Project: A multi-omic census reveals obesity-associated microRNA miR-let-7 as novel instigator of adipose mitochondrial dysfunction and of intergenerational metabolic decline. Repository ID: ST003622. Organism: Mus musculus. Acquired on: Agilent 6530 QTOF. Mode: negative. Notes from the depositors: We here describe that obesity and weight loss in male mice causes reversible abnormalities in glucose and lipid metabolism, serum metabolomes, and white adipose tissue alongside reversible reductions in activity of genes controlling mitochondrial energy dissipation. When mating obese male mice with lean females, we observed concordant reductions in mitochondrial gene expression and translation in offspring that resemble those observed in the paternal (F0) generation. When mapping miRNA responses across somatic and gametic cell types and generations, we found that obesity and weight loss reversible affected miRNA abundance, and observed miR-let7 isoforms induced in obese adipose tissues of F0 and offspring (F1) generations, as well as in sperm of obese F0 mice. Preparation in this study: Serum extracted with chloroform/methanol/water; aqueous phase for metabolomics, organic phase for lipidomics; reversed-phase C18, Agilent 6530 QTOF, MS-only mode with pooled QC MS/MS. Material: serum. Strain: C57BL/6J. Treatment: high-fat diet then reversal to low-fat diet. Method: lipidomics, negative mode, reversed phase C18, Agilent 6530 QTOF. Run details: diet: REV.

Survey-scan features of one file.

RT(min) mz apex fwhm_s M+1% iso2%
3.02 666.253 1.4e3 8 - -
3.02 1139.689 1.3e3 5 - -
3.02 118.971 1.3e3 28 - -
3.02 969.665 3.3e3 5 65 25
3.02 397.247 3.3e3 4 - -
3.02 276.993 3.3e3 64 - -
3.02 449.249 2.6e3 6 - -
3.02 422.222 2.3e3 5 - -
3.02 401.136 2.2e3 18 - -
3.02 675.464 2.0e3 5 - -
3.02 531.253 1.9e3 8 - -
3.02 689.465 1.8e3 5 - -
3.02 311.168 1.4e3 4 - -
3.02 549.426 1.3e3 5 - -
3.02 482.154 1.3e3 23 - -
3.02 618.450 1.3e3 5 - -
3.02 455.109 1.2e3 9 - -
3.02 803.503 1.2e3 8 65 -
3.02 1171.898 1.2e3 4 78 -
3.02 483.140 1.2e3 11 - -
3.02 378.106 1.2e3 3 - -
3.02 805.656 1.1e3 3 - -
3.02 559.202 1.1e3 7 - -
3.02 561.245 1.1e3 5 - -
3.03 975.681 3.4e3 5 60 22
3.03 887.663 3.4e3 4 66 29
3.03 596.367 3.4e3 6 58 25
3.03 1057.684 2.5e3 5 68 -
3.03 395.199 2.2e3 6 - -
3.03 943.470 1.9e3 6 61 -
3.03 375.181 1.9e3 19 - -
3.03 477.198 1.8e3 6 - -
3.03 447.346 1.6e3 13 - -
3.03 1247.887 1.5e3 4 82 -
3.03 767.438 1.5e3 6 - -
3.03 795.444 1.3e3 5 - -
3.03 571.212 1.3e3 7 - -
3.03 1089.900 1.2e3 4 85 -
3.03 757.465 1.2e3 6 70 53
3.03 803.493 1.2e3 5 68 -
3.04 1176.234 2.7e3 7 53 -
3.04 578.233 2.5e3 7 - -
3.04 197.964 2.5e3 26 - -
3.04 405.223 2.3e3 9 - -
3.04 422.136 2.2e3 19 - -
3.04 291.202 2.1e3 12 - -
3.04 352.218 2.0e3 11 - -
3.04 631.430 2.0e3 7 55 -
3.04 277.188 1.8e3 8 - -
3.04 713.436 1.8e3 6 66 62
3.04 155.006 1.8e3 13 - -
3.04 555.216 1.8e3 8 - -
3.04 1133.673 1.8e3 5 64 -
3.04 101.007 1.5e3 5 - -
3.04 315.190 1.5e3 6 - -
3.04 618.344 1.4e3 5 - -
3.04 1019.455 1.4e3 7 57 -
3.04 368.249 1.4e3 7 - -
3.04 445.332 1.4e3 4 - -
3.04 320.999 1.3e3 4 - -
3.04 678.370 1.3e3 6 - -
3.04 423.131 1.2e3 5 - -
3.04 398.245 1.1e3 9 - -
3.05 517.218 2.9e3 6 33 -
3.05 340.126 2.4e3 7 - -
3.05 454.119 2.2e3 8 - -
3.05 253.032 1.9e3 27 - -
3.05 403.122 1.5e3 12 - -
3.05 441.251 1.5e3 6 - -
3.05 1215.673 1.4e3 4 - -
3.05 195.084 1.2e3 9 - -
3.05 643.230 1.2e3 7 - -
3.06 224.026 3.0e3 170 - -
3.06 323.221 2.6e3 10 - -
3.06 225.008 1.8e3 23 - -
3.06 430.158 1.7e3 21 - -
3.06 171.097 1.2e3 5 - -
3.06 377.097 1.1e3 12 - -
3.07 583.466 2.2e3 4 40 -
3.07 741.234 2.1e3 9 34 -
3.07 665.463 1.6e3 6 55 -
3.07 493.354 1.3e3 4 - -
3.08 469.258 3.1e3 5 31 -
3.08 665.471 2.1e3 4 43 -
3.08 823.238 1.4e3 12 58 -
3.08 284.270 1.3e3 4 - -
3.08 417.234 1.1e3 3 - -
3.09 641.417 3.2e3 8 52 -
3.09 317.251 1.3e3 7 - -
3.09 655.423 1.3e3 10 - -
3.10 242.178 1.8e3 5 - -
3.10 819.524 1.5e3 4 - -
3.10 551.260 1.4e3 5 - -
3.10 780.535 1.2e3 5 - -
3.11 417.321 2.7e3 8 35 -
3.11 335.035 1.4e3 14 - -
3.11 209.006 1.3e3 73 - -
3.12 499.174 2.3e3 2 - -
3.12 277.184 2.0e3 4 - -
3.12 510.344 1.7e3 5 - -
